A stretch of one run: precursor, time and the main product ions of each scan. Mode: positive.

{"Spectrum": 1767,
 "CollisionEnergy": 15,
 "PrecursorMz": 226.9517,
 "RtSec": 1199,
 "mz": [113.9641,116.9938,148.9243,167.8739,167.9165,169.8715,180.9811,186.0515,186.1791],
 "int": [382,543,760,326,999,391,630,326,369]}

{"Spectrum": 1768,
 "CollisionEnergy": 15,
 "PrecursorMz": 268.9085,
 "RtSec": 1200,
 "mz": [147.0953,156.9718,164.9651,171.8532,176.9104,181.8666,187.8475,190.8911,196.9167,210.8807,212.8654,212.8726,223.8717,227.8799,230.8936,231.8675,243.0822,251.8696],
 "int": [321,321,392,428,321,999,464,642,553,815,326,336,392,625,321,375,392,321]}

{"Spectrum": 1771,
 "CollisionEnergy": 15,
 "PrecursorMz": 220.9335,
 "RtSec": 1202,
 "mz": [111.8942,112.9003,115.9065,130.9012,132.9034,132.9546,133.9135,134.9107,135.9180,148.8874,149.9117,150.1286,150.9037,150.9119,150.9165,182.2140,193.0816,210.1065],
 "int": [520,541,708,395,999,333,495,937,458,728,354,375,395,932,650,458,312,412]}

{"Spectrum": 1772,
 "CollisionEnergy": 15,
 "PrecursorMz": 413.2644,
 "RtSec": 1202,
 "mz": [162.9393,238.2689,239.8727,245.8157,248.8277,249.8376,256.8435,260.7708,262.7900,265.8136,286.8784,301.1401,327.8048,328.8123,347.8165,349.8070,371.7690,394.8365],
 "int": [405,376,391,348,536,999,434,329,319,420,376,565,680,362,434,376,381,376]}

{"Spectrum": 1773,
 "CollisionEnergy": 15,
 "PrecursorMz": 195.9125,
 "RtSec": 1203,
 "mz": [115.8853,119.0693,132.9058,138.9616,138.9655,156.8937,156.9910,169.8776,178.0800],
 "int": [409,421,999,374,110,662,324,229,662]}

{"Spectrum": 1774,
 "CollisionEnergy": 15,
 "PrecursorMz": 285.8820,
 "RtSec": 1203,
 "mz": [128.8721,132.9069,158.8710,172.8613,176.8799,182.9050,192.8690,194.8721,195.8847,209.8697,209.8750,210.8778,210.8870,211.8811,223.8514,227.8806,227.8880,250.9078],
 "int": [85,59,57,127,65,61,115,65,73,398,999,135,118,71,57,127,65,77]}

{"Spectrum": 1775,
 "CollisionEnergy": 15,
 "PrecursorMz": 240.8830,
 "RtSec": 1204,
 "mz": [151.9234,156.8732,163.9227,167.8738,169.9296,185.9066,192.8717,192.9332,196.9117,199.8553,199.9641,200.8587],
 "int": [667,706,999,709,709,626,667,667,626,709,626,584]}

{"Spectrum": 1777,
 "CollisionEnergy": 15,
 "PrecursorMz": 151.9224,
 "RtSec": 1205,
 "mz": [110.9619,126.1468,132.4578,146.3425],
 "int": [999,838,774,870]}

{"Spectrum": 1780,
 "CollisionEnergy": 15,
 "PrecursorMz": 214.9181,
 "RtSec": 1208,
 "mz": [113.9604,175.8916],
 "int": [999,823]}

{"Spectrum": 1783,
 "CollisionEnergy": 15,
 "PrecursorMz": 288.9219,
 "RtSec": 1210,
 "mz": [124.9370,128.8736,129.8819,129.9054,148.9079,152.8319,172.8667,193.8714,201.9699,202.8963,211.8696,212.8681,229.8599,229.8717,232.0649,232.8291,255.8778,269.8840],
 "int": [350,729,621,389,297,310,310,419,924,657,999,290,405,324,297,716,338,472]}

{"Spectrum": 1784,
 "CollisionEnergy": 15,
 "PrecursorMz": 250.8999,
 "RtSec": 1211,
 "mz": [115.8814,116.9298,118.9235,119.0833,132.9046,133.9039,144.9115,147.9149,148.9232,150.9145,151.9227,166.9193,167.9185,178.9103,189.8666,196.9179,203.0781,207.0795],
 "int": [208,486,399,305,999,250,819,333,402,763,236,222,236,261,333,472,222,319]}

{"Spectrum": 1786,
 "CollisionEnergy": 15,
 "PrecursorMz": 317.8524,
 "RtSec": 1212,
 "mz": [113.8817,122.9467,146.9631,150.9113,174.8815,196.8511,211.8398,213.8423,215.8282,219.8409,219.8830,223.8317,228.8619,229.8594,232.8338,233.8346,253.8463,254.8831],
 "int": [472,357,309,345,309,999,726,381,527,436,708,360,345,363,472,363,726,908]}

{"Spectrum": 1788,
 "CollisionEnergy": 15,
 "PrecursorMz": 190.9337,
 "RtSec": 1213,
 "mz": [107.0474,107.0512,107.9605,116.9328,128.9456,130.9414,132.9044,134.8970,135.0474,150.9129,152.9819,168.0983,168.9243,173.9290,180.1108],
 "int": [98,165,99,104,121,148,999,108,110,99,77,126,104,104,143]}

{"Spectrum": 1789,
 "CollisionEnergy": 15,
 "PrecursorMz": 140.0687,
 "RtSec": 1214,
 "mz": [102.4799],
 "int": [999]}

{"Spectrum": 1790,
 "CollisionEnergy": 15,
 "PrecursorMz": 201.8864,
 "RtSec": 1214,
 "mz": [119.0651,124.9727,128.9086,130.9088,145.9140,168.9300],
 "int": [999,414,358,486,389,634]}

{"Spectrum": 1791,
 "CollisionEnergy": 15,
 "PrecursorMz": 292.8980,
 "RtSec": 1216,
 "mz": [108.9956,132.9034,138.9757,144.8685,144.8890,173.8368,179.0751,187.8721,190.8742,201.8896,209.8690,209.8765,215.8229,234.8258,236.8577,247.1334,251.0553,259.8823],
 "int": [271,999,285,285,325,442,271,628,271,243,300,243,400,385,271,328,241,371]}

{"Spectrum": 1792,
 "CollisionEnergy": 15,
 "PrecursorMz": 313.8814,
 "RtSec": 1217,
 "mz": [171.8574,172.8871,187.8295,189.8476,194.8540,202.8414,204.8399,204.9025,205.8445,207.8559,213.1639,213.8693,217.8646,255.8370,267.8413,273.1616,280.8101,285.8540],
 "int": [920,631,631,657,973,579,579,631,579,736,999,789,789,815,683,841,762,973]}

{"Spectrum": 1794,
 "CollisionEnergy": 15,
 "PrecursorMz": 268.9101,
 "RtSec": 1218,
 "mz": [118.9233,120.1637,127.8857,140.8761,140.9648,164.9289,171.8593,173.8571,188.8908,192.8682,198.0341,203.9153,206.8682,210.8836,211.8653,230.8937,234.8993,235.8583],
 "int": [379,251,263,379,326,337,210,242,221,315,463,231,210,999,231,210,252,337]}

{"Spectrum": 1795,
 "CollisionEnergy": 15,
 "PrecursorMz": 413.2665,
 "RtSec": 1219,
 "mz": [195.8540,204.8340,234.8753,240.8631,242.8675,249.8271,251.7934,252.8282,260.7638,264.8026,271.8525,272.1580,277.7683,277.8519,279.8663,280.8018,355.8062,413.2633],
 "int": [469,714,510,856,571,469,469,510,489,591,795,754,469,550,571,489,754,999]}

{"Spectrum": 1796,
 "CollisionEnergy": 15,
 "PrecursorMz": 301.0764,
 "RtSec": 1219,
 "mz": [116.9345,132.9067,134.9060,182.9290,201.8605,209.8753,211.8843,217.8256,227.8832,229.1004,231.2205,238.9440,246.9027,248.8404,264.8489,264.8747,284.9659,301.0794],
 "int": [720,856,558,859,999,441,418,488,604,418,883,976,441,511,697,581,859,534]}

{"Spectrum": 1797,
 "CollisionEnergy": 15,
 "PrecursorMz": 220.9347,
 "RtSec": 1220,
 "mz": [111.8949,118.0434,132.9016,132.9067,132.9521,133.1389,133.9090,151.9200,165.1282,168.9243,205.8453],
 "int": [594,639,454,666,891,513,594,619,539,999,540]}

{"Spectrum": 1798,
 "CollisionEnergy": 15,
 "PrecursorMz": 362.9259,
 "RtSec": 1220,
 "mz": [140.9223,164.9176,171.8599,185.0408,211.8461,214.8305,226.1330,226.9089,234.8792,248.8266,253.8477,281.8037,283.8179,286.8381,287.2941,287.8527,300.8443,316.8012],
 "int": [999,207,208,208,219,239,239,198,250,198,448,364,312,239,260,219,229,239]}

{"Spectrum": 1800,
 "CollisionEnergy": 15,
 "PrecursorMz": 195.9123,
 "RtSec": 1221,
 "mz": [106.9567,120.9533,133.9127,136.8699,136.9354,166.9630,171.0329,180.8333,182.0150,190.1762],
 "int": [242,258,226,242,301,226,270,242,226,999]}

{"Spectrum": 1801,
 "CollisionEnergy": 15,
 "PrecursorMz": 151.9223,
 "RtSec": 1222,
 "mz": [118.9253,138.9660],
 "int": [678,999]}

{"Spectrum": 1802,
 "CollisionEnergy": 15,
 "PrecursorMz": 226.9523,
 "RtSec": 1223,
 "mz": [115.0555,132.9058,146.9177,149.9074,149.9110,150.9169,151.9178,158.8944,158.9233,164.9482,165.0703,166.9192,166.9573,169.8708,189.2340,192.9708,192.9814,193.8958],
 "int": [189,999,234,470,154,207,171,162,198,171,135,189,243,280,388,135,135,135]}

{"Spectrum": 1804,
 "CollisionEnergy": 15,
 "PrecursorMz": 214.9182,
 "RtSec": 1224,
 "mz": [112.9259,118.0653,118.9183,124.9394,132.9042,134.8932,136.9279,137.0891,140.9221,149.9071,155.8583,158.9275,159.0211,161.1226,168.9144,177.9082,180.9888,201.0447],
 "int": [409,458,354,387,767,333,437,416,708,999,791,312,353,437,291,333,936,687]}

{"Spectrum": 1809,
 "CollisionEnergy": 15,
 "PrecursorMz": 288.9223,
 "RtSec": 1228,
 "mz": [100.9297,122.8694,128.8710,140.9640,180.9240,182.8608,186.1276,187.8515,199.0355,200.8457,205.0239,205.1044,211.0992,227.8841,229.8754,229.8818,259.1657,269.8745],
 "int": [265,445,999,241,277,289,361,445,313,325,241,266,397,241,262,417,421,313]}

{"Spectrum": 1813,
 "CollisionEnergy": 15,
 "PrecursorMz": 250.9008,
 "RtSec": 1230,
 "mz": [115.8903,116.8946,128.8907,128.9184,132.9017,134.9185,149.9080,150.9167,151.9149,153.9097,160.9035,168.9243,188.8621,190.8775,194.9058,195.9121,222.1085,233.1600],
 "int": [348,236,213,221,180,460,999,595,337,180,202,187,180,258,517,221,202,247]}

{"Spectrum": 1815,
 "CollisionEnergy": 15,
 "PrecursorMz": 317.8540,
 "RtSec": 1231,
 "mz": [116.9306,127.8857,144.8705,170.9477,171.8564,172.8703,174.0778,188.8651,188.9214,213.8517,216.8344,232.8289,233.8287,253.7949,258.8968,272.8032,285.8463,302.8858],
 "int": [999,649,649,524,549,852,599,549,575,571,624,999,549,674,699,575,699,649]}

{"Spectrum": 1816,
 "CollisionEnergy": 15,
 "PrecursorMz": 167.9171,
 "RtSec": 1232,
 "mz": [112.9573],
 "int": [999]}

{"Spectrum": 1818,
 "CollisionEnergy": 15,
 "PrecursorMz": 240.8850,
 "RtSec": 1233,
 "mz": [120.9533,132.0816,132.9086,133.0908,137.1380,140.9101,154.9041,155.8577,160.8952,166.9329,172.8665,173.0797,176.1034,180.9254,189.8678,198.1165,225.9393,227.0412],
 "int": [187,187,198,250,375,186,229,198,205,198,999,229,364,520,541,198,364,302]}

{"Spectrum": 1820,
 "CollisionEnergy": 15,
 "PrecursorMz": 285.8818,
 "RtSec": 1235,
 "mz": [134.9421,157.0714,172.8647,176.8923,191.8994,192.8694,193.2108,196.8978,198.8752,209.8739,209.9291,210.8745,210.8790,211.8675,211.8778,227.8893,246.9134,250.9053],
 "int": [74,65,46,48,43,65,55,46,46,999,50,59,157,67,53,59,48,124]}

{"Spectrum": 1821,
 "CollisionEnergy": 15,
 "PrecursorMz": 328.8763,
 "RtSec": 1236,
 "mz": [203.8459,211.9971,215.2475,231.8346,232.8305,234.2023,236.9397,246.1140,249.8288,267.8387,269.8364,270.8437,270.8500,280.1936,287.8485,289.8541,306.8607,311.0817],
 "int": [419,419,392,353,340,537,419,314,706,327,772,338,999,392,785,497,484,392]}

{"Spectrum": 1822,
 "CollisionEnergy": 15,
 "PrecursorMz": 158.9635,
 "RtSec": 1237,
 "mz": [159.0997],
 "int": [999]}

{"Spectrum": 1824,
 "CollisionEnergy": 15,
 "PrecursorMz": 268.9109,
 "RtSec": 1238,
 "mz": [122.9466,150.9131,167.0180,175.0520,178.9238,180.9181,187.8422,190.8521,192.8727,193.8711,194.0086,209.8720,210.8789,222.8909,222.9236,224.9149,226.9265,230.8905],
 "int": [280,253,333,253,280,360,306,320,546,253,253,293,999,360,265,253,293,280]}

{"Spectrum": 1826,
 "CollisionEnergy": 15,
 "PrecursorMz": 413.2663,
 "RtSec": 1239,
 "mz": [164.9289,165.9675,173.1536,200.8875,230.8239,246.7771,260.7714,266.8194,307.7908,328.7576,338.7624,347.8248,351.7924,352.7563,363.8235,366.8758,384.3812,413.2703],
 "int": [550,798,532,603,461,709,745,514,851,443,532,567,798,479,496,620,443,999]}

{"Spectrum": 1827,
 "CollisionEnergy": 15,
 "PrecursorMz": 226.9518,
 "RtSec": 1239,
 "mz": [109.0783,129.8999,132.9050,133.9114,138.9050,149.9058,150.9109,150.9196,156.8905,167.9140,168.9202,168.9282,211.1221],
 "int": [284,285,942,628,214,999,285,400,642,970,536,257,285]}

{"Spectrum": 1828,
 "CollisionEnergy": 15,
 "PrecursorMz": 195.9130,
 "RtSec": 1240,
 "mz": [108.0514,120.9441,138.9530,138.9594,138.9660,139.9493,140.9625,157.9604,190.9273],
 "int": [568,999,570,430,542,542,571,457,913]}

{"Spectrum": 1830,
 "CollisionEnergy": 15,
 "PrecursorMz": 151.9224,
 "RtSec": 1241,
 "mz": [102.9085,123.0194,128.0504,139.0588],
 "int": [624,874,916,999]}

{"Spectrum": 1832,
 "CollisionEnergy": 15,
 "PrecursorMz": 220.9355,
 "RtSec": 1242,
 "mz": [111.8917,121.0624,130.0686,132.9023,133.0167,133.9030,133.9094,133.9154,134.9041,146.9230,148.9204,149.9291,151.9250,162.9541,167.0745,188.9359,191.0028,213.7943],
 "int": [476,430,544,453,566,340,483,999,657,317,544,317,521,476,362,340,340,362]}

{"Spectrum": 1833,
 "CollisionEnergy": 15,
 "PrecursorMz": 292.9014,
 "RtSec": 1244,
 "mz": [129.0731,133.9014,141.0528,144.9311,146.9033,148.9312,168.0930,172.8631,172.8914,175.0054,186.8792,200.8294,200.8743,206.9017,207.8790,227.8682,250.8407,250.8479],
 "int": [942,999,571,657,856,599,828,599,856,799,599,514,799,725,742,999,603,714]}

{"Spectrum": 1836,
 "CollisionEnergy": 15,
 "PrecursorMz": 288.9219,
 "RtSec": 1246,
 "mz": [119.0615,132.9042,172.8613,207.1078,209.8789,210.8736,211.8617,212.8730,213.8842,213.9028,215.8219,217.1337,226.8664,229.8753,229.8817,229.9143,232.8244,252.8961],
 "int": [219,218,647,209,346,419,200,999,219,219,200,371,257,235,244,228,371,495]}

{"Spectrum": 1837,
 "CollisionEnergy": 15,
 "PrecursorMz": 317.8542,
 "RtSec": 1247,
 "mz": [132.9055,136.0632,174.9334,176.1670,188.8598,206.8216,217.8718,218.8698,229.8460,236.9941,251.8350,252.0743,256.8056,257.1323,260.2347,261.8289,285.8723,310.3381],
 "int": [317,999,444,313,285,333,476,313,333,491,333,396,301,491,380,349,333,476]}

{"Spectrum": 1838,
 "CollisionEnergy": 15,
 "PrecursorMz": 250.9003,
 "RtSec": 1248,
 "mz": [100.9566,132.9023,133.9113,134.8940,134.8997,149.9064,150.1830,150.9062,162.9001,164.0626,172.8642,173.0815,175.0404,186.9223,194.9068,205.8409,208.9139,213.2587],
 "int": [491,819,754,438,473,438,508,403,263,525,946,263,491,491,999,263,683,456]}

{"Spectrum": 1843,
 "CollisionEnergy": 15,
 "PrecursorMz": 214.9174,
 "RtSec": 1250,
 "mz": [112.9235,132.9026,133.9105,140.9217,150.9648,172.8584],
 "int": [999,468,468,749,593,718]}

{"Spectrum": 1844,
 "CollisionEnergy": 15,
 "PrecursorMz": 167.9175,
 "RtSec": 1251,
 "mz": [116.7127,157.0867,163.0536],
 "int": [882,580,999]}

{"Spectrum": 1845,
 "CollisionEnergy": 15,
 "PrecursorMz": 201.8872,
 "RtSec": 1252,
 "mz": [115.9017,128.9097,150.9129,152.8995,158.0937,167.9147],
 "int": [559,719,559,999,599,919]}

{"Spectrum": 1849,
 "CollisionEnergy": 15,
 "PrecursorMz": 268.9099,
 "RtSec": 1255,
 "mz": [116.9345,160.9173,162.9107,171.8555,180.9175,182.9331,191.8937,197.9943,204.9108,208.8832,208.8876,209.8726,210.8775,210.8842,217.0820,228.8918,231.8298,233.8640],
 "int": [338,799,538,553,430,630,323,369,999,421,330,384,623,776,707,461,492,492]}

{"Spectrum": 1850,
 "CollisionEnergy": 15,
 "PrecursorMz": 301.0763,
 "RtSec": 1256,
 "mz": [101.9404,121.8924,146.9042,162.8750,172.8647,192.8726,195.8703,197.8622,209.8736,211.8873,211.8994,217.8976,224.8427,228.8951,236.8628,238.8851,244.8057,245.8121],
 "int": [449,449,449,550,673,737,408,489,999,612,795,795,571,550,449,449,428,428]}

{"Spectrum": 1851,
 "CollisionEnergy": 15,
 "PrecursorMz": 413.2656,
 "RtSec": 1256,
 "mz": [150.9168,172.8621,226.1361,240.8671,249.8371,261.7811,262.8627,265.8100,267.8097,267.8770,282.8172,288.8723,293.8258,301.1362,304.7881,309.7953,348.8403,413.2641],
 "int": [527,472,708,545,926,563,690,618,836,599,472,472,519,870,509,472,890,999]}

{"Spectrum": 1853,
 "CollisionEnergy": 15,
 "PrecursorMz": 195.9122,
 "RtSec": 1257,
 "mz": [104.0788,106.9568,122.9502,132.9041,136.8982,136.9345,138.0430,138.9645],
 "int": [523,523,476,714,380,571,999,380]}

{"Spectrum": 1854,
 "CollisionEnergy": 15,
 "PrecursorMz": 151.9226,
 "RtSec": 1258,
 "mz": [144.3382],
 "int": [999]}

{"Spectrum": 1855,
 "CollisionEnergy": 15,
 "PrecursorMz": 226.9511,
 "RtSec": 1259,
 "mz": [128.9105,132.9041,136.9056,149.8345,149.9065,150.9168,151.9011,156.8931,156.9885,166.9350,167.9177,168.9157,168.9299,174.9632,182.9374,186.8661,194.9068,211.8195],
 "int": [54,422,107,54,999,68,76,218,54,54,225,82,100,75,107,61,164,75]}

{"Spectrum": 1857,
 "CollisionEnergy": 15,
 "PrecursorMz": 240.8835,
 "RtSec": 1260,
 "mz": [123.0562,127.0565,133.9126,134.8995,136.9020,140.9567,149.9010,151.9243,153.9227,156.8704,158.9755,167.9349,168.9271,172.8611,180.8667,196.8879,202.8942],
 "int": [294,881,313,509,313,391,490,529,431,274,685,411,450,353,274,999,313]}

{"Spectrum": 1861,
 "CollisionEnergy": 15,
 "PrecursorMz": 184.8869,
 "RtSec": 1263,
 "mz": [120.9507],
 "int": [999]}

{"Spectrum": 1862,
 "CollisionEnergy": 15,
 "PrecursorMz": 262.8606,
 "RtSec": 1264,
 "mz": [129.0128,132.9053,133.9109,153.9197,156.8921,168.9244,190.9014,192.8766,202.9144,207.1862,209.8747,210.8737,212.8715,214.9115,220.0943,227.8788,227.9012,248.8368],
 "int": [192,200,289,192,215,259,237,141,163,163,999,192,163,340,141,141,141,133]}

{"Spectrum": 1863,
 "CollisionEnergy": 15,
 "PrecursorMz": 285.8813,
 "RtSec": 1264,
 "mz": [125.8697,128.8715,156.8731,162.9367,165.9154,190.8276,192.8736,209.8505,209.8690,209.8746,210.8742,211.8696,226.9190,227.8880,245.8915,250.8993,252.9083,263.9084],
 "int": [93,89,64,85,64,78,219,78,323,999,72,188,62,113,107,128,70,70]}

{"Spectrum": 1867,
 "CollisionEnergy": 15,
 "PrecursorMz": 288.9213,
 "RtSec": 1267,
 "mz": [122.9485,128.8737,162.9447,172.8633,180.8741,206.9042,208.8865,209.8723,211.8674,211.8779,214.1809,225.8733,230.1967,235.8515,242.8490,246.8922,246.9168,257.8040],
 "int": [454,804,426,999,285,363,415,636,532,739,298,298,402,311,376,350,389,402]}

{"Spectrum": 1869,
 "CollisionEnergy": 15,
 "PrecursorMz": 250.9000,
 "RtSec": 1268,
 "mz": [132.9061,134.9229,148.0783,149.9090,150.9211,151.9248,166.9333,167.9199,168.9242,174.8956,176.8949,188.9754,204.8394,205.8171,215.0287,217.7944,221.8868,241.1540],
 "int": [400,381,563,999,555,708,542,690,363,418,436,618,418,400,400,454,472,400]}

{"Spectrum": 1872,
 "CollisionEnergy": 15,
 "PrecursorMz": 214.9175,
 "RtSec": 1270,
 "mz": [100.9433,112.9206,135.9090,140.9127,140.9187,156.9415,158.9256,178.8925,196.8169],
 "int": [583,555,666,519,438,721,721,999,444]}

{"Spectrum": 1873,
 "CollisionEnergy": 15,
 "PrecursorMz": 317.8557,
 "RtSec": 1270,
 "mz": [116.9304,144.8650,166.9000,170.8656,173.1420,173.8540,174.0817,195.0061,201.1282,253.9097,257.8702,259.8363,268.8473,271.7397,286.7941,288.8473,302.8091,304.8035],
 "int": [542,390,999,406,406,440,491,423,457,525,390,610,576,406,610,474,457,491]}

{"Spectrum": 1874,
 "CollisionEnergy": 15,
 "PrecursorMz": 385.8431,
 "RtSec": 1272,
 "mz": [191.0783,206.9012,208.8464,212.8652,236.8385,252.9060,255.8501,256.8540,257.8042,264.7994,266.8028,272.8015,301.8064,302.8426,304.7996,315.7711,329.8027,349.8330],
 "int": [813,663,564,547,663,531,559,641,547,999,504,481,614,597,730,514,896,531]}

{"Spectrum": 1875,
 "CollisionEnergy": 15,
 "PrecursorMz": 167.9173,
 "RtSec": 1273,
 "mz": [122.7045],
 "int": [999]}

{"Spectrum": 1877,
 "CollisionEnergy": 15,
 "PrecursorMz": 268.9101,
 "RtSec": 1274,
 "mz": [110.9784,112.9046,115.9841,132.9040,137.0617,147.9274,161.9141,171.8618,190.8466,206.8530,206.9071,209.8753,210.8801,211.8676,212.8837,218.8633,223.9853,228.8830],
 "int": [484,484,375,609,390,390,421,999,437,468,993,763,453,375,468,421,406,375]}

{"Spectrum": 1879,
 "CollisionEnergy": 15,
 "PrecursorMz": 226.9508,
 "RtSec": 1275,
 "mz": [112.9897,123.0299,129.9169,132.9027,148.9223,149.9074,150.9061,151.9119,152.9021,156.8907,167.9121,167.9171,168.9164,174.9018,181.9845,185.8818,201.0713,211.9049],
 "int": [147,172,156,999,188,613,123,213,237,303,201,339,164,122,164,336,336,221]}

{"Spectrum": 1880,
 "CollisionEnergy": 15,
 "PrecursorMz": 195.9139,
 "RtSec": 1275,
 "mz": [118.9189,138.9538,138.9607,139.9523,149.9107,151.9306,156.9011,156.9718,171.1008,179.9903,185.0832],
 "int": [609,999,479,435,326,804,826,671,521,565,565]}

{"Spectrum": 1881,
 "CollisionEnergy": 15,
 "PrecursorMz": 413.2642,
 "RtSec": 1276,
 "mz": [112.9000,122.9466,200.7957,236.9000,250.8324,254.8581,261.9326,264.8231,265.8057,265.8150,293.7919,302.8264,311.8127,313.7932,326.7910,348.7973,374.2481,413.2626],
 "int": [223,281,262,262,572,291,242,252,241,312,223,223,504,233,281,281,854,999]}

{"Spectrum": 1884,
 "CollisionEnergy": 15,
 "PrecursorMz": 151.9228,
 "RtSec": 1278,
 "mz": [128.1898,138.8028,147.0264],
 "int": [833,999,466]}

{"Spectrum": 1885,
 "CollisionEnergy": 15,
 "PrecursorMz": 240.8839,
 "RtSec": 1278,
 "mz": [122.9454,141.9209,148.9206,154.8582,162.9336,169.9227,172.8642,172.9066,174.8621,177.9182,178.1743,215.0827],
 "int": [457,771,625,400,648,512,566,599,999,799,652,799]}

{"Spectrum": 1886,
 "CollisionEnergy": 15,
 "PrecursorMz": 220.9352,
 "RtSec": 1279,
 "mz": [108.0740,116.9086,130.9068,132.9019,132.9063,133.9055,133.9128,134.9199,136.0484,140.9075,151.9228,152.0611,154.8959,156.8990,169.9267,174.9855,180.9065,207.0353],
 "int": [263,447,372,303,798,440,999,238,230,278,677,230,205,266,326,218,205,326]}

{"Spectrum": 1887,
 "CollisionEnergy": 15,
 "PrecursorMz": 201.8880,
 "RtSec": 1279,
 "mz": [132.9042,144.8674,167.9202,171.0873,180.9072,181.9176,188.9387],
 "int": [567,485,683,457,799,514,999]}

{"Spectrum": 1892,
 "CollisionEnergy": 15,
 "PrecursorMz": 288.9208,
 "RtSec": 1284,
 "mz": [112.9255,128.8727,136.0608,144.8705,186.8812,194.8672,201.9052,205.8670,209.8737,210.8733,210.8798,215.8698,231.9164,233.8356,246.8651,250.9080,255.8816,270.1901],
 "int": [297,839,297,310,361,385,439,310,658,999,600,310,335,310,426,464,400,671]}

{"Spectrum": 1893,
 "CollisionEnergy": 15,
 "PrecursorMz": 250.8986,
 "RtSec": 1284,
 "mz": [123.9539,130.9242,133.9081,133.9139,149.9102,150.9138,160.8841,164.9484,167.9145,167.9203,173.8538,178.9095,182.9148,190.1314,203.8507,204.9139,215.8696,216.8616],
 "int": [303,454,615,641,954,696,620,300,348,818,318,578,318,530,424,318,318,999]}

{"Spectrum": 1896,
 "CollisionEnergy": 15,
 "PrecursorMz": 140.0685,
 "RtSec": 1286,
 "mz": [126.4795],
 "int": [999]}

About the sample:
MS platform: Waters SYNAPT G2-S
